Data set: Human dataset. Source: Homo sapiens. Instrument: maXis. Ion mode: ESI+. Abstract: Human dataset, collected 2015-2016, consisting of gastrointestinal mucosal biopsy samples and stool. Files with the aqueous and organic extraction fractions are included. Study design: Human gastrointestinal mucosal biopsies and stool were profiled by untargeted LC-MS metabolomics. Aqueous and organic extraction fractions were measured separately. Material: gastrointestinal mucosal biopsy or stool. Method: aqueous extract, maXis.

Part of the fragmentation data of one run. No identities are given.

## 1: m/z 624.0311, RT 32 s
```text
> 622.028;100
> 540.004;11
> 477.988;5
> 558.014;4
> 393.969;3
> 475.991;3
> 455.985;2
> 413.976;2
```

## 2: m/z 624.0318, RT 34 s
```text
> 622.029;100
> 540.005;11
> 477.987;5
> 558.014;3
> 475.991;3
> 393.969;3
> 455.985;2
```

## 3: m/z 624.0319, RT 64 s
```text
> 622.028;100
> 540.004;12
> 558.014;5
> 477.988;5
> 475.991;3
> 393.969;3
> 455.985;2
> 624.031;2
```

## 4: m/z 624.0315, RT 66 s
```text
> 622.029;100
> 540.004;12
> 477.988;4
> 558.014;4
> 393.968;3
> 475.991;3
> 455.985;2
> 413.974;2
> 624.033;2
> 415.970;2
```

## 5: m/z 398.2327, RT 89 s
```text
> 115.958;100
> 133.967;43
> 311.163;18
> 291.936;17
> 254.887;17
> 168.001;16
> 393.966;16
> 267.941;16
> 333.948;15
> 246.918;14
> 204.204;14
> 245.122;14
> 373.962;14
> 205.069;14
> 264.972;13
> 353.958;13
> 144.999;12
> 275.120;12
> 149.945;12
> 280.884;12
> 139.964;11
> 329.171;11
```

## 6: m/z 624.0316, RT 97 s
```text
> 622.029;100
> 540.004;12
> 477.987;6
> 558.014;4
> 393.969;3
> 475.992;3
> 455.986;2
> 624.032;2
```

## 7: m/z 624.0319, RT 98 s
```text
> 622.029;100
> 540.005;12
> 477.987;5
> 558.015;4
> 393.969;3
> 475.991;3
> 455.985;2
> 413.975;2
> 331.953;2
```

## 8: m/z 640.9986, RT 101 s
```text
> 602.020;100
> 582.025;20
> 517.999;19
> 331.214;18
> 540.006;17
> 622.020;15
> 529.707;14
> 374.086;13
> 308.996;12
> 443.486;12
> 288.980;12
> 125.997;12
> 468.394;12
> 603.021;11
> 401.139;11
> 103.006;10
> 315.994;10
> 486.067;10
> 248.978;10
> 454.051;10
> 404.027;10
> 528.326;10
```

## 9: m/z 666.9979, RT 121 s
```text
> 622.025;100
> 623.029;15
> 540.008;10
> 477.974;5
> 581.374;5
> 476.044;5
> 438.914;4
> 371.964;4
> 558.010;4
> 393.965;4
> 624.016;4
> 248.984;3
> 313.202;3
> 338.095;3
> 359.242;3
> 527.088;3
> 182.966;3
> 328.029;3
> 375.226;3
> 667.000;3
> 433.974;3
> 587.978;3
```

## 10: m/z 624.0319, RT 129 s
```text
> 622.029;100
> 540.005;12
> 477.988;5
> 558.014;4
> 475.992;2
> 455.985;2
> 393.969;2
```

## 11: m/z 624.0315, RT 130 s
```text
> 622.029;100
> 540.004;11
> 477.988;5
> 558.014;4
> 475.991;3
> 455.985;3
> 393.969;3
> 624.031;2
```

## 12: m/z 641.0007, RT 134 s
```text
> 602.019;100
> 582.014;27
> 603.021;21
> 641.002;17
> 312.910;16
> 458.846;15
> 250.955;15
> 582.180;15
> 570.683;15
> 429.417;14
> 339.237;14
> 538.010;14
> 455.982;13
> 578.206;13
> 518.004;13
> 284.966;12
> 385.173;12
> 509.320;12
> 484.315;12
> 483.104;12
> 393.975;12
> 337.998;12
```

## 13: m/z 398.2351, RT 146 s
```text
> 115.958;100
> 133.969;36
> 289.951;19
> 393.966;19
> 287.952;18
> 295.975;18
> 247.933;16
> 373.972;16
> 151.979;16
> 191.955;15
> 331.219;15
> 243.936;12
> 229.917;11
> 254.922;11
> 331.948;11
> 271.933;11
> 347.186;11
> 313.945;11
> 355.976;11
> 117.957;10
> 339.222;10
> 375.959;10
```

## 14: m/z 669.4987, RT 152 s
```text
> 622.024;100
> 540.005;34
> 623.028;29
> 602.019;18
> 520.023;10
> 158.963;8
> 395.969;8
> 501.095;8
> 519.996;8
> 295.197;7
> 337.991;7
> 475.991;7
> 436.141;7
> 647.979;7
> 477.990;7
> 392.972;6
> 393.971;6
> 580.819;6
> 602.098;6
> 332.947;6
> 393.019;6
> 486.146;6
```

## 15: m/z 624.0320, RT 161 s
```text
> 622.029;100
> 540.004;12
> 477.988;5
> 558.016;3
> 393.970;3
> 475.991;3
> 455.985;3
```

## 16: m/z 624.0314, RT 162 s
```text
> 622.028;100
> 540.004;12
> 477.987;5
> 558.014;3
> 475.992;3
> 393.969;3
> 455.984;3
> 624.031;2
```

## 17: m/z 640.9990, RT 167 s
```text
> 602.022;100
> 603.032;27
> 582.011;16
> 562.008;14
> 617.964;14
> 637.944;13
> 518.020;12
> 298.876;11
> 542.997;11
> 352.063;11
> 622.009;11
> 506.140;10
> 592.169;10
> 393.970;9
> 345.958;9
> 537.994;9
> 273.077;9
> 398.968;9
> 188.012;8
> 518.232;8
> 523.503;8
> 550.144;8
```

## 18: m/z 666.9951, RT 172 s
```text
> 622.025;100
> 623.029;21
> 540.000;20
> 477.977;11
> 457.972;7
> 475.990;7
> 602.018;7
> 456.000;6
> 353.968;5
> 615.137;5
> 488.015;5
> 506.578;5
> 352.937;5
> 274.099;5
> 176.989;4
> 622.148;4
> 624.042;4
> 166.922;4
> 199.028;4
> 493.939;4
> 643.988;4
> 460.683;4
```

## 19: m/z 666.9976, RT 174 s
```text
> 622.026;100
> 540.002;22
> 623.024;13
> 477.986;13
> 393.906;11
> 602.019;10
> 624.034;8
> 507.975;7
> 335.979;7
> 467.375;7
> 621.936;7
> 375.953;6
> 440.665;6
> 140.999;6
> 117.072;6
> 537.900;6
> 622.157;6
> 392.818;6
> 589.739;6
> 268.986;6
> 329.806;6
> 232.923;6
```

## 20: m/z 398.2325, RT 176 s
```text
> 115.959;100
> 113.963;27
> 133.969;26
> 393.972;20
> 229.921;17
> 269.934;15
> 165.020;14
> 331.946;14
> 309.952;14
> 247.929;12
> 295.190;12
> 375.961;12
> 271.933;12
> 333.946;12
> 246.917;11
> 298.969;11
> 326.993;10
> 149.958;10
> 315.984;10
> 391.977;10
> 211.044;9
> 131.962;9
```

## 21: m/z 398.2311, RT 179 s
```text
> 115.959;100
> 133.969;35
> 326.983;30
> 329.955;29
> 309.952;23
> 331.211;21
> 125.990;21
> 311.943;20
> 395.976;20
> 316.983;20
> 354.937;20
> 247.930;19
> 313.941;19
> 227.926;19
> 248.979;19
> 374.951;19
> 204.966;18
> 266.933;17
> 373.957;17
> 353.953;16
> 331.946;16
> 126.964;15
```

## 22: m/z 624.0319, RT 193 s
```text
> 622.029;100
> 540.004;12
> 477.988;5
> 558.015;4
> 475.992;3
> 393.970;3
> 455.987;2
> 624.031;2
```

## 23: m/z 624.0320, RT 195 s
```text
> 622.028;100
> 540.004;12
> 477.988;4
> 558.015;4
> 475.992;3
> 393.968;3
> 455.986;3
> 624.030;2
```

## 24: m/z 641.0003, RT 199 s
```text
> 602.019;100
> 603.021;23
> 485.147;17
> 582.017;16
> 403.939;14
> 295.187;14
> 637.980;14
> 263.983;13
> 295.891;12
> 619.964;12
> 621.067;12
> 120.980;11
> 520.005;11
> 562.017;11
> 353.004;11
> 455.992;11
> 605.693;11
> 451.889;10
> 482.009;10
> 351.057;10
> 161.002;10
> 393.977;10
```

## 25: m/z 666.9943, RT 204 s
```text
> 622.027;100
> 623.033;22
> 540.003;14
> 477.987;10
> 541.012;9
> 602.018;8
> 519.999;8
> 208.964;7
> 570.854;6
> 428.890;6
> 316.949;6
> 341.242;6
> 293.189;6
> 349.978;6
> 458.007;5
> 347.176;5
> 393.983;5
> 520.996;5
> 479.433;5
> 138.052;5
> 400.861;5
> 458.714;5
```

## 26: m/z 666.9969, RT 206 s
```text
> 622.024;100
> 623.027;19
> 602.017;12
> 624.034;11
> 539.996;10
> 393.965;10
> 503.473;9
> 622.139;7
> 559.012;7
> 603.010;7
> 455.975;6
> 357.167;6
> 554.933;6
> 125.991;6
> 521.154;6
> 267.938;6
> 394.948;6
> 621.961;6
> 282.141;5
> 221.011;5
> 269.939;5
> 502.903;5
```

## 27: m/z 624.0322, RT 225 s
```text
> 622.028;100
> 540.005;12
> 477.987;6
> 558.014;4
> 393.968;3
> 475.992;3
> 455.985;3
> 415.970;2
> 413.975;2
```

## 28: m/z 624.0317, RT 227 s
```text
> 622.029;100
> 540.005;12
> 477.988;4
> 558.014;4
> 393.969;3
> 475.993;3
> 455.986;3
> 624.031;2
```

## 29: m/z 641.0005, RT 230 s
```text
> 602.018;100
> 582.010;19
> 540.010;19
> 311.947;18
> 393.812;14
> 275.117;13
> 248.975;13
> 542.005;12
> 248.920;12
> 619.958;12
> 250.980;11
> 322.890;11
> 615.645;11
> 125.031;11
> 538.022;11
> 261.001;11
> 279.032;11
> 424.243;11
> 617.974;11
> 397.224;10
> 245.973;10
> 459.012;10
```

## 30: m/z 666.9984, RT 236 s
```text
> 622.025;100
> 623.028;19
> 540.003;10
> 540.998;5
> 602.016;4
> 353.086;4
> 329.965;4
> 620.441;3
> 558.013;3
> 274.933;3
> 620.214;3
> 621.608;3
> 553.160;3
> 621.503;3
> 627.528;3
> 176.977;3
> 309.992;3
> 385.002;3
> 561.584;3
> 490.015;3
> 583.193;3
> 358.941;3
```
